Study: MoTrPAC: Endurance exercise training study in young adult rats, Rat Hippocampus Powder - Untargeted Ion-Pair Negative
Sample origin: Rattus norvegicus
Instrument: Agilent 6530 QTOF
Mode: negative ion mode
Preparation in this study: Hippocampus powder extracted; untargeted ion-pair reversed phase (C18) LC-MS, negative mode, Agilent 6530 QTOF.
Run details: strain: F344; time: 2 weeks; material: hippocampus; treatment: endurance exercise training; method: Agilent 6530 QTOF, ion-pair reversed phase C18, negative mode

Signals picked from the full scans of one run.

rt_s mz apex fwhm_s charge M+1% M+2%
836 661.020 1.1e3 4 - - -
836 752.035 1.1e3 17 - - -
836 143.991 9.8e2 24 - - -
836 402.297 9.4e2 22 - - -
837 764.046 1.4e3 42 - - -
837 830.053 1.4e3 29 - - -
837 900.074 1.1e3 13 - - -
837 874.058 1.1e3 5 - - -
837 635.015 1.1e3 6 - - -
837 890.053 9.7e2 17 - - -
838 832.063 1.5e3 9 - - -
838 766.036 1.2e3 7 - - -
838 889.057 1.0e3 10 - - -
838 1131.055 9.5e2 9 - - -
839 411.250 2.9e3 7 1 30 -
839 1145.063 1.6e3 6 - - -
839 1179.050 1.5e3 12 - - -
839 919.034 1.2e3 26 - - -
839 1039.042 1.2e3 8 - - -
839 904.059 1.1e3 4 - - -
839 942.060 1.1e3 7 - - -
839 807.035 9.7e2 9 - - -
839 1057.053 9.4e2 6 - - -
840 840.053 1.5e3 21 - - -
840 546.269 1.1e3 13 - - -
840 782.040 9.8e2 11 - - -
841 1163.068 1.8e3 9 - - -
841 1105.062 1.5e3 11 - - -
841 1125.047 1.5e3 10 - - -
841 401.338 1.3e3 10 - - -
841 1020.065 1.2e3 7 - - -
841 1013.048 1.1e3 7 - - -
841 808.054 9.9e2 12 - - -
841 1112.056 9.7e2 5 - - -
842 231.944 2.3e3 26 - - -
842 1155.055 1.7e3 25 - - -
842 474.223 1.5e3 22 - - -
842 756.039 1.2e3 7 - - -
842 962.080 9.8e2 11 - - -
843 1061.044 1.6e3 20 - - -
843 469.284 1.5e3 31 - - -
843 1057.042 1.4e3 26 - - -
843 757.025 1.1e3 9 - - -
843 954.058 1.1e3 10 - - -
843 858.037 1.1e3 7 - - -
843 1064.050 1.0e3 6 - - -
843 498.291 1.0e3 8 - - -
844 771.038 1.1e3 6 - - -
845 1166.695 4.3e3 30 - - -
845 1127.054 1.8e3 10 - - -
845 1097.056 1.6e3 18 - - -
845 1157.059 1.5e3 23 - - -
845 1165.051 1.4e3 5 - - -
845 812.021 1.4e3 10 - - -
845 1011.034 1.3e3 33 - - -
845 970.062 1.2e3 12 - - -
845 965.043 1.1e3 8 - - -
845 892.055 1.0e3 15 - - -
845 899.031 1.0e3 9 - - -
845 741.033 1.0e3 8 - - -
845 998.059 9.9e2 10 - - -
846 656.831 3.4e3 76 - - -
846 486.876 2.4e3 65 - - -
846 1123.012 2.2e3 20 - - -
846 1191.058 1.8e3 24 - - -
846 1161.057 1.7e3 27 - - -
846 1141.057 1.7e3 20 - - -
846 1033.052 1.4e3 25 - - -
846 999.034 1.3e3 5 - - -
846 1019.043 1.2e3 14 - - -
846 1046.044 1.2e3 12 - - -
846 1174.068 1.2e3 8 - - -
846 1056.056 1.2e3 4 - - -
846 955.034 1.1e3 27 - - -
846 960.039 1.1e3 8 - - -
846 1000.074 9.5e2 12 - - -
847 741.808 4.4e3 65 - - -
847 571.854 3.1e3 61 - - -
847 1189.054 2.0e3 25 - - -
847 1145.051 1.9e3 15 - - -
847 1107.044 1.6e3 9 - - -
847 1009.046 1.3e3 8 - - -
847 1054.072 1.2e3 5 - - -
847 989.046 1.1e3 14 - - -
847 972.050 1.1e3 13 - - -
847 967.039 1.1e3 18 - - -
847 941.034 9.5e2 10 - - -
847 933.034 9.2e2 9 - - -
848 1081.718 4.3e3 76 - - -
848 467.286 3.4e3 25 - - -
848 389.309 3.0e3 24 - - -
848 1119.054 2.0e3 25 - - -
848 1099.053 1.8e3 21 - - -
848 1137.055 1.7e3 22 - - -
848 1190.076 1.6e3 22 - - -
848 1035.044 1.5e3 32 - - -
848 1025.049 1.3e3 19 - - -
848 1048.056 1.2e3 6 - - -
848 1102.075 1.2e3 9 - - -
848 570.331 1.1e3 9 - - -
